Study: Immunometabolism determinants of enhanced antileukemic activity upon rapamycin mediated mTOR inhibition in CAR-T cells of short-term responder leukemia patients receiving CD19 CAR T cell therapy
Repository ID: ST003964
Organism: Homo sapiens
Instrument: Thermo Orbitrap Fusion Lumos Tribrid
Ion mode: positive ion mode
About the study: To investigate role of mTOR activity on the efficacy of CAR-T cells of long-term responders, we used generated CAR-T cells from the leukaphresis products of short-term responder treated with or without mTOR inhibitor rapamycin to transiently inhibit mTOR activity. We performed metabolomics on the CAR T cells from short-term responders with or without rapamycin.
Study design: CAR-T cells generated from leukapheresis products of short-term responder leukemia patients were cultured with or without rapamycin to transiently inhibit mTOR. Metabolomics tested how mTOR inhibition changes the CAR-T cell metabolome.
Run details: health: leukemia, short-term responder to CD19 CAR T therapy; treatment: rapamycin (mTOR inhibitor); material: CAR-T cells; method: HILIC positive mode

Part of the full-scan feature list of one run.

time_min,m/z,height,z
11.21,130.1591,4.0e5,1
11.21,86.0964,2.8e5,-
11.23,242.9728,1.8e5,-
11.23,278.9032,1.2e5,-
11.24,267.9680,1.2e5,-
11.25,198.9955,1.1e5,-
11.26,324.9215,1.2e5,1
11.27,164.0069,1.2e5,-
11.28,222.0909,2.8e5,-
11.28,244.0728,1.2e5,-
11.29,146.9804,1.3e6,-
11.29,102.1277,6.3e5,-
11.29,184.0945,3.4e5,-
11.29,80.1310,2.0e5,-
11.30,134.0189,3.3e5,-
11.31,176.0295,1.4e5,-
11.32,154.0587,8.2e5,-
11.32,136.0481,4.8e5,-
11.32,90.0550,2.7e5,-
11.33,258.0439,2.1e5,-
11.34,176.0408,9.7e5,1
11.34,106.0862,4.8e5,-
11.34,427.1313,1.1e5,-
11.35,225.2075,8.8e5,-
11.35,146.0925,4.5e5,-
11.35,114.1026,3.1e5,-
11.36,264.0972,7.5e5,1
11.37,107.9668,1.4e5,-
11.38,146.9804,1.4e6,-
11.38,114.1026,3.1e5,-
11.40,302.9396,2.7e5,-
11.42,663.4532,1.6e5,-
11.43,124.0870,5.1e5,-
11.43,191.0461,2.0e5,-
11.44,169.0642,3.9e5,-
11.44,130.1590,3.5e5,-
11.44,213.0280,2.0e5,-
11.45,118.1227,1.5e6,-
11.45,321.0468,2.9e5,-
11.45,411.1341,1.8e5,-
11.45,433.1160,1.6e5,-
11.45,455.0978,1.4e5,-
11.45,146.9804,1.4e6,-
11.45,106.0862,5.1e5,-
11.45,95.0604,2.5e5,-
11.48,83.0604,1.4e6,-
11.50,88.0757,1.6e5,-
11.51,102.1277,7.3e5,-
11.51,128.9535,3.6e5,-
11.52,125.1073,6.3e5,-
11.52,106.0862,5.2e5,-
11.52,162.9070,1.6e5,-
11.53,158.1540,1.3e5,-
11.54,104.0706,3.1e5,-
11.54,129.0658,2.3e5,-
11.55,95.0604,2.5e5,-
11.55,120.0655,2.4e5,-
11.57,130.1590,3.6e5,-
11.57,87.0440,1.5e5,-
11.58,106.0862,5.8e5,-
11.58,160.1332,3.6e5,-
11.58,134.0189,3.4e5,-
11.58,164.0294,2.4e5,-
11.58,86.0601,1.4e5,-
11.58,216.0219,1.3e5,-
11.59,146.9804,1.3e6,-
11.59,117.0659,1.5e5,-
11.60,124.0869,5.2e5,-
11.61,269.0398,6.1e5,1
11.61,81.0447,5.3e5,-
11.61,139.1230,2.2e5,-
11.62,391.0579,1.3e6,1
11.62,247.0578,9.2e5,1
11.62,120.0032,7.2e5,-
11.62,291.0219,6.3e5,1
11.62,148.0427,5.7e5,-
11.62,413.0399,3.1e5,-
11.62,98.9842,1.6e5,-
11.62,100.0757,1.5e5,-
11.62,101.0597,1.5e5,-
11.62,74.0964,1.5e6,-
11.63,106.0863,5.9e5,1
11.63,130.1590,3.7e5,-
11.64,284.0095,2.2e5,-
11.65,164.9300,4.1e5,-
11.66,146.9804,1.4e6,-
11.66,120.0032,1.1e6,1
11.66,299.0205,1.3e5,-
11.66,76.0393,1.2e5,-
11.67,146.1176,1.5e6,1
11.67,83.0604,1.3e6,-
11.67,202.0063,2.2e5,-
11.69,74.0964,1.4e6,-
11.69,81.0447,5.0e5,-
11.69,124.0869,4.9e5,-
11.70,277.0829,8.9e5,1
11.70,299.0649,3.2e5,-
11.70,274.0922,1.3e5,-
11.71,325.0500,4.7e5,-
11.72,303.0682,8.0e5,1
